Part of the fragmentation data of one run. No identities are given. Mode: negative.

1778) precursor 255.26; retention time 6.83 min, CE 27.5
strong (>30%): 236.19 236.98 245.93 255.13
medium (5-30%): 211.06 247.07
weak (<5%): 191.68 193.11

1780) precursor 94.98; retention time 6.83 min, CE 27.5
strong (>30%): 94.93
medium (5-30%): 94.14

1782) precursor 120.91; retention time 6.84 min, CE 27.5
strong (>30%): 121.01
weak (<5%): 76.92 92.96

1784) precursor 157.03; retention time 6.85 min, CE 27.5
strong (>30%): 157.14
medium (5-30%): 113.02
weak (<5%): 101.00 110.97 112.05 115.01 126.93 128.81 138.07 139.08

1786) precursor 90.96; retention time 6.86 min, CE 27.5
strong (>30%): 91.05
medium (5-30%): 58.90 70.96
weak (<5%): 88.94

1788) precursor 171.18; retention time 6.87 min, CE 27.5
strong (>30%): 127.03 171.01
medium (5-30%): 153.01 154.02
weak (<5%): 70.93 108.97 128.94 141.36 151.94 161.95

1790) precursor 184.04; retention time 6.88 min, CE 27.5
strong (>30%): 88.95 139.10 165.08
medium (5-30%): 107.08 109.10 125.88 139.96 140.93 166.04 166.93

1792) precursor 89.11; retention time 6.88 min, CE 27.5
strong (>30%): 88.97
weak (<5%): 59.02

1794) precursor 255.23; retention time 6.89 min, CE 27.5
strong (>30%): 236.93 255.07
medium (5-30%): 210.07 235.81 238.12 245.44 246.09 247.04
weak (<5%): 212.06 225.44

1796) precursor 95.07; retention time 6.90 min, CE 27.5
strong (>30%): 94.92
medium (5-30%): 93.89

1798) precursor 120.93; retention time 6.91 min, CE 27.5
strong (>30%): 120.88
weak (<5%): 76.89

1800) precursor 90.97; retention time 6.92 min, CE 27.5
strong (>30%): 90.93
medium (5-30%): 71.02
weak (<5%): 59.03 89.02

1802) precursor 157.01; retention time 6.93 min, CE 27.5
strong (>30%): 157.13
medium (5-30%): 112.94
weak (<5%): 83.98 90.88 101.21 101.97 111.85 128.02 138.12 139.01

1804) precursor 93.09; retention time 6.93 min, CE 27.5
strong (>30%): 92.93
medium (5-30%): 92.09

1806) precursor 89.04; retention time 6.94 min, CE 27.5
strong (>30%): 89.04
weak (<5%): 70.99

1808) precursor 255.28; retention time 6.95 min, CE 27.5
strong (>30%): 236.90 255.11
medium (5-30%): 210.45 235.79 237.98 245.91 246.94
weak (<5%): 233.66 238.73 240.32

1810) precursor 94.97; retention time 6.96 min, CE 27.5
strong (>30%): 95.02
medium (5-30%): 94.31

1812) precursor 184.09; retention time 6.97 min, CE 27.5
strong (>30%): 89.04 139.04 165.03
medium (5-30%): 124.92 126.94 139.95 141.04 155.15 167.05 175.95

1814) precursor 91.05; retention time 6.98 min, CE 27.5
strong (>30%): 90.94
medium (5-30%): 58.94 71.01
weak (<5%): 88.92

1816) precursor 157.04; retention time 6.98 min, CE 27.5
strong (>30%): 157.05
medium (5-30%): 112.97
weak (<5%): 98.88 100.94 114.08 115.14 127.20 128.05 128.90 138.95

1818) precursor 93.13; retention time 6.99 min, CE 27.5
strong (>30%): 93.05
medium (5-30%): 92.40

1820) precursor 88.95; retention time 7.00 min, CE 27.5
strong (>30%): 88.88
medium (5-30%): 87.95

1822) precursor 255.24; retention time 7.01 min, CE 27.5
strong (>30%): 236.90 255.15
medium (5-30%): 193.11 211.08 227.22 235.77 237.77 245.67 246.89
weak (<5%): 245.03

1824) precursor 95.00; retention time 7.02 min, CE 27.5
strong (>30%): 94.88
medium (5-30%): 94.08

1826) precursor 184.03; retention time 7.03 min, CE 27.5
strong (>30%): 89.01 92.97 139.01 140.19 164.97
medium (5-30%): 100.89 121.04 138.39 141.00 152.90

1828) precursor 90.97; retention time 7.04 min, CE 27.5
strong (>30%): 90.93
medium (5-30%): 58.97 70.93 88.98

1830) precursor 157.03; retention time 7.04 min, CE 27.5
strong (>30%): 156.97
medium (5-30%): 138.92
weak (<5%): 79.00 101.00 111.11 113.05 113.95 116.85 129.22 138.02

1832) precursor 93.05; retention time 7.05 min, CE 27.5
strong (>30%): 92.99
weak (<5%): 91.94

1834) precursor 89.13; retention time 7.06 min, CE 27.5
strong (>30%): 88.92
weak (<5%): 70.90

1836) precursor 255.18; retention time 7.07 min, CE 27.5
strong (>30%): 236.97 245.78
medium (5-30%): 210.19 235.86 237.92 246.54 255.53
weak (<5%): 193.17 211.06 233.93

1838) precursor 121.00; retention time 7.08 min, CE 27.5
strong (>30%): 120.92
weak (<5%): 76.97 93.00

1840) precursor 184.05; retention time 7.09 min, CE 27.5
strong (>30%): 88.96 139.07 164.95
medium (5-30%): 96.95 100.93 111.06 137.22 141.17 166.04 167.14

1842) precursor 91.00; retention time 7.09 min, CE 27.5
strong (>30%): 90.89
medium (5-30%): 58.84 70.89
weak (<5%): 88.93

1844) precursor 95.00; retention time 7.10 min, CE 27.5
strong (>30%): 94.95
medium (5-30%): 94.09

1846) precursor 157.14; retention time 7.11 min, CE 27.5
strong (>30%): 157.02
medium (5-30%): 139.09
weak (<5%): 58.94 99.11 100.97 111.93 112.89 113.86 129.17 137.99

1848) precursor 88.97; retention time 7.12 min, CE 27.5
strong (>30%): 88.85
weak (<5%): 58.99 71.00

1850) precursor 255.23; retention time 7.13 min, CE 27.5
strong (>30%): 236.93 246.60 255.29
medium (5-30%): 136.95 211.21 221.79 235.91 237.88 245.69 253.50

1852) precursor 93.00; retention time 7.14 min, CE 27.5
strong (>30%): 92.89

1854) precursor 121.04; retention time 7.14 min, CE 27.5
strong (>30%): 120.98
weak (<5%): 76.87

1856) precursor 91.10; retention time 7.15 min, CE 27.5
strong (>30%): 90.93
medium (5-30%): 58.96 70.97
weak (<5%): 88.92

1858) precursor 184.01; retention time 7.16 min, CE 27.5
strong (>30%): 88.98 111.00 138.99 164.98
medium (5-30%): 57.19 96.86 101.04 112.80 124.35 127.06

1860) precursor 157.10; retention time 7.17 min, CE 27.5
strong (>30%): 157.07
medium (5-30%): 112.44 138.99
weak (<5%): 97.90 113.11 115.10 124.85 128.97 130.01 138.04

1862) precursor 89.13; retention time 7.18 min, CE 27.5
strong (>30%): 89.02
medium (5-30%): 88.00

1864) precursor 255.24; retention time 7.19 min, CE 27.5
strong (>30%): 236.90
medium (5-30%): 211.07 214.12 235.94 245.08 245.97 246.75 254.98
weak (<5%): 113.17 136.74

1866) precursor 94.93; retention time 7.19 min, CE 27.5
strong (>30%): 94.91
medium (5-30%): 94.12

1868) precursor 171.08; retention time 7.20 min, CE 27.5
strong (>30%): 171.14
medium (5-30%): 125.04 127.06 153.07
weak (<5%): 113.06 128.98 143.23 149.97 152.01 154.11

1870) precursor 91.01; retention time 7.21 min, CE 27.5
strong (>30%): 91.01
medium (5-30%): 70.99
weak (<5%): 59.07 88.99

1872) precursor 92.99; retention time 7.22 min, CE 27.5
strong (>30%): 92.91

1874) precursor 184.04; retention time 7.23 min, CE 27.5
strong (>30%): 88.94 138.96 140.86 164.96
medium (5-30%): 68.92 101.68 109.02 140.20 141.95 152.91

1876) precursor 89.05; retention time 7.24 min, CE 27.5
strong (>30%): 88.90
medium (5-30%): 87.97

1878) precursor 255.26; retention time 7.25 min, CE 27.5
strong (>30%): 237.02 255.34
medium (5-30%): 236.17 237.87 245.17 246.03 246.93
weak (<5%): 191.91 195.23 216.85

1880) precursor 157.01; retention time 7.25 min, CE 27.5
strong (>30%): 157.16
weak (<5%): 95.10 99.05 101.23 110.82 111.89 112.89 117.01 127.68 139.13

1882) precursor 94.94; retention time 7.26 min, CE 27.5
strong (>30%): 94.95
medium (5-30%): 93.90

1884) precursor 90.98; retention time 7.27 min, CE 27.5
strong (>30%): 90.97
medium (5-30%): 59.02 70.88
weak (<5%): 88.91

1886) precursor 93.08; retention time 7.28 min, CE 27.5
strong (>30%): 92.94
weak (<5%): 91.97

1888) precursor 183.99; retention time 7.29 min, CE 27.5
strong (>30%): 89.01 139.09 165.01
medium (5-30%): 68.96 84.98 101.16 121.07 123.90 137.14 152.07

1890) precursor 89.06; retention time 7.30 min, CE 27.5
strong (>30%): 88.95
medium (5-30%): 88.08

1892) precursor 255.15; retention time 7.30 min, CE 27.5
strong (>30%): 236.18 236.94 255.17
medium (5-30%): 211.12 212.08 237.93 246.48
weak (<5%): 193.15 234.95 245.15

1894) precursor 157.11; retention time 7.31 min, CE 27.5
strong (>30%): 157.09
medium (5-30%): 113.07 138.97
weak (<5%): 59.06 71.10 87.13 95.09 111.04 111.90 128.15

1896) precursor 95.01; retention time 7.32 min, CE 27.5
strong (>30%): 94.95
medium (5-30%): 94.07

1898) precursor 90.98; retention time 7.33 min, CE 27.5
strong (>30%): 91.03
medium (5-30%): 70.95 89.00
weak (<5%): 58.96

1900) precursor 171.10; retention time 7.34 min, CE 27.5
strong (>30%): 171.04
medium (5-30%): 127.10 153.00
weak (<5%): 73.13 125.09 125.93 127.95 138.96 151.97 154.16

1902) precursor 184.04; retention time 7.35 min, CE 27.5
strong (>30%): 89.06 125.09 139.08 165.01
medium (5-30%): 121.04 123.12 140.78 149.07 154.90 166.06

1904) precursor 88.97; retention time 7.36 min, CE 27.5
strong (>30%): 88.92
weak (<5%): 71.10

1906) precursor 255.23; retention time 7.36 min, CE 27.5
strong (>30%): 236.91 246.19 255.18
medium (5-30%): 112.95 193.19 210.98 236.09 244.79 247.07
weak (<5%): 224.18

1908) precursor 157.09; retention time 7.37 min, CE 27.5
strong (>30%): 157.01
medium (5-30%): 113.01 139.09
weak (<5%): 101.04 110.99 112.06 114.08 128.95 146.91 148.04

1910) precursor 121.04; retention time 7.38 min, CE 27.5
strong (>30%): 120.95
weak (<5%): 76.91 93.06

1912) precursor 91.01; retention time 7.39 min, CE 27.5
strong (>30%): 90.93
medium (5-30%): 70.93
weak (<5%): 58.96 88.95

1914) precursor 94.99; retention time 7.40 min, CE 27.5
strong (>30%): 94.95
medium (5-30%): 93.92

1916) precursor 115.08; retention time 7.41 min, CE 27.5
strong (>30%): 115.00
weak (<5%): 59.03 70.95 96.95

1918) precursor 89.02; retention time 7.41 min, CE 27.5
strong (>30%): 88.99
weak (<5%): 58.99

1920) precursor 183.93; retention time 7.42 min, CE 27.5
strong (>30%): 89.00 139.00 154.84 165.00
medium (5-30%): 57.05 68.79 111.15 140.14 153.15 166.04

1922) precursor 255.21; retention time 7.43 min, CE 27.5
strong (>30%): 237.01
medium (5-30%): 210.77 223.99 227.08 236.07 237.93 245.98 255.25
weak (<5%): 114.92 247.00

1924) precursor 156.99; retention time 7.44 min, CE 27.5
strong (>30%): 156.95
medium (5-30%): 113.09 139.07
weak (<5%): 73.03 97.09 97.92 100.93 117.04 126.98 138.21

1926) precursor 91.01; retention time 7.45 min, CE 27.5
strong (>30%): 90.97
medium (5-30%): 59.03 70.97 88.93

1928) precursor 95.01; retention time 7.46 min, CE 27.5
strong (>30%): 94.88
medium (5-30%): 94.08

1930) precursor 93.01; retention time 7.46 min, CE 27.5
strong (>30%): 92.85
weak (<5%): 70.97 74.89

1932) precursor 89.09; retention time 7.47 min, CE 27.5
strong (>30%): 88.94
medium (5-30%): 87.98

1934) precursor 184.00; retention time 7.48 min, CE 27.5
strong (>30%): 88.99 139.09 165.01
medium (5-30%): 56.83 101.04 140.36 141.11 153.01 181.04 182.32

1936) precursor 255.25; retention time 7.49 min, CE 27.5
strong (>30%): 236.78 255.16
medium (5-30%): 211.06 236.04 237.89 245.87 246.85
weak (<5%): 193.22 216.86 234.87

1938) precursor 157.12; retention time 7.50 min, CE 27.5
strong (>30%): 157.04
medium (5-30%): 139.10
weak (<5%): 98.92 100.93 111.01 112.16 113.00 114.03 127.99

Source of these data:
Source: Rattus norvegicus
Mass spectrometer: Thermo Q Exactive Orbitrap
Sample: material: brain tissue; method: negative mode, reversed phase C18-PFP; chromatography: Reversed phase; ACE Excel 2 C18-PFP (100 x 2.1mm, 2um)
Project: Cocaine administration and withdrawal
Repository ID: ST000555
